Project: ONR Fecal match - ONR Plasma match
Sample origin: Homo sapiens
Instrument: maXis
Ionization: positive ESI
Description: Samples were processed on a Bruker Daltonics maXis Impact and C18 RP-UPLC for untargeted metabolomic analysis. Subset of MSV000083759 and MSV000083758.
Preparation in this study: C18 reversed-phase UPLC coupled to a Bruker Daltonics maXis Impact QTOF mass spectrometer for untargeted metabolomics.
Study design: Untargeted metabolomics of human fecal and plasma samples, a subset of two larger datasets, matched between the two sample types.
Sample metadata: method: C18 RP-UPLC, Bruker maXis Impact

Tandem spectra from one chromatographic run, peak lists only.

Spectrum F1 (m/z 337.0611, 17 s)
103.9833, 0.03
120.0009, 0.02
132.0020, 0.49
133.0057, 0.02
134.0166, 0.05
138.0516, 0.12
145.9811, 0.02
146.0178, 0.31
147.0241, 0.04
160.0344, 0.07
164.0278, 0.05
164.9240, 0.02
174.0145, 0.02
175.0449, 0.21
177.0588, 0.02
178.0075, 0.21
182.0414, 0.06
189.0598, 0.08
190.0068, 0.04
191.0749, 0.02
203.0417, 0.04
203.0758, 0.35
204.0232, 0.73
204.0778, 0.02
205.0266, 0.04
217.0550, 0.07
221.0501, 0.10
221.0854, 0.06
233.0500, 0.19
235.0656, 0.09
247.0648, 0.06
261.0455, 0.13
279.0557, 0.60
280.0596, 0.03
293.0686, 0.02
337.0616, 1.00

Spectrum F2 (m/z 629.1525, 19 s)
204.0257, 0.02
315.0791, 0.10
337.0610, 1.00
338.0643, 0.11
339.0672, 0.03

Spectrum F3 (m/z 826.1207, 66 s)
188.0694, 0.34
189.0738, 0.08
205.0951, 0.12
206.1024, 0.03
249.0616, 0.08
621.9224, 0.02
622.0295, 1.00
623.0358, 0.16
624.0258, 0.02
624.0632, 0.03

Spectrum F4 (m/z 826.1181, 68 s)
146.0589, 0.04
175.0338, 0.03
188.0703, 0.29
189.0729, 0.07
205.0976, 0.09
249.0636, 0.09
539.9999, 0.04
622.0278, 1.00
623.0316, 0.12
747.0255, 0.02

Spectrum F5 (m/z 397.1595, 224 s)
233.1705, 0.01
235.1442, 0.02
361.1846, 0.05
397.1606, 1.00

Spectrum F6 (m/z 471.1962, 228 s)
108.0445, 0.03
122.0587, 0.01
156.0735, 0.06
254.1021, 0.03
285.1303, 0.01
300.1359, 0.01
303.1429, 0.01
311.0845, 0.01
353.0901, 0.03
435.2201, 0.09
436.2264, 0.02
471.1973, 1.00

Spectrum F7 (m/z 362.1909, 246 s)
90.9756, 0.28
188.9176, 0.51
310.9168, 0.27
362.1925, 1.00

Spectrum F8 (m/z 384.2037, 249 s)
89.0596, 0.08
140.0688, 0.08
161.0643, 0.08
204.1346, 0.08
213.1127, 0.09
384.2051, 1.00

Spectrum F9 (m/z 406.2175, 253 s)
246.1820, 0.10
341.2315, 0.05
403.7121, 0.08
406.2175, 1.00

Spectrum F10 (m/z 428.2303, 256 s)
133.0853, 0.03
425.2158, 0.10
425.7255, 0.03
426.2469, 0.03
428.2299, 1.00

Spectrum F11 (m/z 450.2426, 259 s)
233.0731, 0.02
417.2096, 0.02
447.2355, 0.03
447.7382, 0.03
448.2324, 0.02
450.2426, 1.00

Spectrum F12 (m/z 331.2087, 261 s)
158.9276, 0.04
227.1149, 0.06
240.0840, 0.03
243.1672, 0.03
255.1139, 0.11
329.1907, 0.08
331.2086, 1.00

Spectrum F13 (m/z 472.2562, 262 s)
290.2135, 0.03
469.2048, 0.02
469.2445, 0.02
470.2554, 0.01
472.2554, 1.00

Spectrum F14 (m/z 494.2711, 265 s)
123.0550, 0.02
166.0846, 0.02
210.1183, 0.02
262.1334, 0.02
297.1241, 0.02
332.2266, 0.02
453.1852, 0.02
455.1833, 0.03
491.1599, 0.32
491.7615, 0.03
492.1653, 0.17
492.2944, 0.07
494.2694, 1.00

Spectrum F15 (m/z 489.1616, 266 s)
164.9214, 0.02
333.0601, 0.01
355.0419, 0.01
385.0516, 0.01
417.2053, 0.02
453.1870, 0.07
454.1852, 0.02
455.1797, 0.02
456.1930, 0.02
486.2459, 0.02
489.1631, 1.00

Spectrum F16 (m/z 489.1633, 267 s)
351.1164, 0.02
385.0464, 0.04
453.1870, 0.12
454.1927, 0.02
456.1893, 0.02
489.1620, 1.00

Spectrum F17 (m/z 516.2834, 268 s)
333.0613, 0.02
355.0471, 0.01
385.0490, 0.02
513.2710, 0.02
513.7684, 0.03
516.2821, 1.00

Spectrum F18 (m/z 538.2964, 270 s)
133.0844, 0.02
135.0794, 0.07
173.0948, 0.01
209.1173, 0.08
221.1396, 0.02
535.2665, 0.02
538.2958, 1.00

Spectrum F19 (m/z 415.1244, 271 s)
228.0326, 0.03
379.1509, 0.10
415.1258, 1.00

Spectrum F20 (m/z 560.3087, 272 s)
89.0591, 0.01
210.1129, 0.01
234.0480, 0.01
557.3042, 0.02
560.3095, 1.00

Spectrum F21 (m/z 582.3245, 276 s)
176.0706, 0.14
352.1015, 0.13
353.1078, 0.05
558.0148, 0.04
582.3220, 1.00

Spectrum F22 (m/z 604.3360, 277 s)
176.0712, 0.03
604.3352, 1.00

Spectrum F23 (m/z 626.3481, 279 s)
89.0588, 0.03
247.9303, 0.03
393.9704, 0.03
416.9834, 0.03
456.9905, 0.03
478.0030, 0.02
478.9879, 0.03
540.0120, 0.05
541.0130, 0.17
542.0069, 0.04
559.0194, 0.06
622.0212, 0.07
623.0297, 1.00
623.3284, 0.03
624.0336, 0.37
626.3466, 0.83

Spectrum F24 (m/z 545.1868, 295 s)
327.1710, 0.02
452.5085, 0.02
473.2458, 0.05
509.2177, 0.14
510.2169, 0.02
511.2041, 0.03
545.1898, 1.00

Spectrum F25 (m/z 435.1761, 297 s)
290.2129, 0.05
291.2168, 0.04
308.2255, 0.04
399.1991, 0.10
435.1755, 1.00

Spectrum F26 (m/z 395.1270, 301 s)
234.0843, 0.05
395.1245, 1.00

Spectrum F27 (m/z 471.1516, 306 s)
161.0964, 0.03
164.9191, 0.10
290.2076, 0.04
435.1770, 0.13
436.2711, 0.03
437.1736, 0.05
471.1516, 1.00

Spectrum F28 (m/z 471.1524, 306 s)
129.0537, 0.05
164.9158, 0.07
290.2069, 0.08
299.1479, 0.04
435.1805, 0.12
437.1673, 0.05
471.1530, 1.00

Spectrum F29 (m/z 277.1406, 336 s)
84.9623, 0.09
168.8600, 0.05
173.0529, 0.06
194.9332, 0.05
201.0455, 1.00
202.0511, 0.14
212.9462, 0.07
219.0572, 0.42
220.0576, 0.07
277.1377, 0.22

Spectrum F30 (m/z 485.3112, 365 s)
483.3120, 0.06
485.3094, 1.00
